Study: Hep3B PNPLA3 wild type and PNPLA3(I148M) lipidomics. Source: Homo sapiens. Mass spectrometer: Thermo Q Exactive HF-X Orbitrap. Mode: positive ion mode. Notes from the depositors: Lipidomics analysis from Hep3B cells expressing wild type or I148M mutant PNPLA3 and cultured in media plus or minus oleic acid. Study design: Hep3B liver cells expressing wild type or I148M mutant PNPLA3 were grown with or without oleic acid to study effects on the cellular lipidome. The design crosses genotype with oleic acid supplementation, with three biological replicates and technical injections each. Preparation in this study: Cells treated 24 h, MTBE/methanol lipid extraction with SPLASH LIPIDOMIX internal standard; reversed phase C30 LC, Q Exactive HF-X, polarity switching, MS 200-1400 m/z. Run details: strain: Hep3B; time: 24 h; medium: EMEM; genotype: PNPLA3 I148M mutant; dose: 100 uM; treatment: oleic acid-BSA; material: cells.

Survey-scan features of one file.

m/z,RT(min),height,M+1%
1899.7274,21.53,2.7e7,124
963.8355,21.53,2.5e7,75
1685.5122,21.53,1.5e7,131
1014.9054,21.53,1.2e7,81
603.5347,21.53,1.0e7,55
1873.7108,21.56,2.9e7,134
577.5187,21.56,9.0e6,36
932.8641,21.57,1.1e9,65
1847.6956,21.57,2.5e7,136
988.8897,21.57,1.3e7,63
937.8192,21.59,2.6e7,70
633.5812,21.60,1.9e7,41
605.5503,21.60,1.1e7,47
1821.6796,21.61,1.7e7,119
906.8485,21.63,6.6e8,63
962.8736,21.63,1.2e7,62
1795.6625,21.63,1.2e7,130
911.8036,21.64,2.3e7,70
607.5659,21.66,1.2e7,44
880.8330,21.67,3.8e8,62
1010.9108,21.67,1.4e7,69
885.7885,21.67,1.3e7,69
579.5346,21.67,1.3e7,34
1333.3219,21.70,9.7e7,96
675.6776,21.72,7.5e7,50
972.8955,21.72,1.9e7,78
1983.9261,21.72,1.6e7,144
1332.3160,21.72,1.1e7,-
1326.2783,21.73,2.4e8,96
1976.8807,21.73,3.8e7,155
1325.2717,21.73,1.6e7,-
1026.9955,21.73,1.2e7,76
369.3514,21.75,1.6e9,31
668.6339,21.75,2.3e8,51
1019.9517,21.75,4.1e7,80
243.2107,21.75,1.8e7,25
257.2263,21.75,1.6e7,24
287.2732,21.75,1.4e7,28
259.2420,21.75,1.3e7,19
215.1795,21.75,1.2e7,17
229.1951,21.75,9.4e6,21
247.2419,21.75,9.0e6,16
1319.2350,21.77,5.0e8,98
1969.8359,21.77,6.7e7,154
1302.2077,21.77,1.5e7,101
946.8795,21.79,2.3e7,70
1345.2504,21.81,1.0e7,89
694.6497,21.81,1.0e7,52
1293.2191,21.82,5.5e7,100
920.8639,21.82,2.5e7,60
1943.8205,21.82,1.2e7,135
720.6653,21.82,9.9e6,56
1917.8054,21.84,1.3e7,151
383.3670,21.85,4.1e7,29
642.6183,21.85,1.9e7,42
1267.2034,21.87,1.0e8,97
1891.7889,21.87,5.0e7,142
1307.2343,21.87,2.2e7,103
1250.1770,21.87,1.3e7,95
1931.8200,21.87,9.1e6,147
746.6814,21.88,8.4e7,56
1371.2658,21.88,1.5e7,107
894.8483,21.88,1.0e7,56
986.9110,21.93,8.7e8,70
991.8659,21.93,2.8e7,60
687.6288,21.93,1.7e7,53
1014.9295,21.93,1.5e7,41
1042.9353,21.93,1.2e7,66
686.6276,21.93,1.0e7,-
701.6193,21.94,3.9e7,50
681.6506,21.94,1.3e7,-
1929.7747,21.94,8.8e6,140
960.8955,21.96,5.6e8,68
965.8507,21.96,1.9e7,67
685.6243,21.99,1.8e7,-
1012.9254,22.00,2.9e7,77
1010.9104,22.00,1.1e7,80
772.6963,22.02,2.6e7,61
934.8799,22.03,1.9e8,67
939.8354,22.05,1.0e7,63
908.8644,22.09,9.0e7,63
1000.9273,22.11,4.3e7,69
974.9116,22.14,4.1e7,66
369.3515,22.24,2.3e8,31
1375.2977,22.24,1.0e8,103
696.6654,22.24,4.6e7,56
948.8956,22.24,2.3e7,63
902.8167,22.28,9.6e6,61
1014.9423,22.31,2.8e8,73
1019.8970,22.31,1.2e7,79
774.7122,22.36,1.3e7,66
369.3515,22.38,1.3e8,30
1323.2659,22.38,3.8e7,102
1975.8831,22.38,1.0e7,147
988.9269,22.42,2.6e8,73
993.8819,22.42,1.1e7,74
962.9113,22.45,1.9e8,71
967.8674,22.47,1.2e7,71
936.8959,22.51,5.9e7,66
1002.9431,22.64,1.8e7,77
902.8176,22.64,1.0e7,64
876.8015,22.64,8.9e6,60
1042.9744,22.68,2.3e7,74
976.9273,22.68,1.7e7,68
369.3516,22.76,6.3e7,31
1431.3601,22.76,3.2e7,108
724.6968,22.76,1.6e7,55
1016.9585,22.87,5.5e7,76
990.9428,22.91,5.1e7,71
964.9272,22.98,2.4e7,69
369.3515,23.35,6.6e7,32
1487.4226,23.35,4.1e7,108
752.7279,23.35,1.9e7,57
369.3516,24.02,1.1e7,30
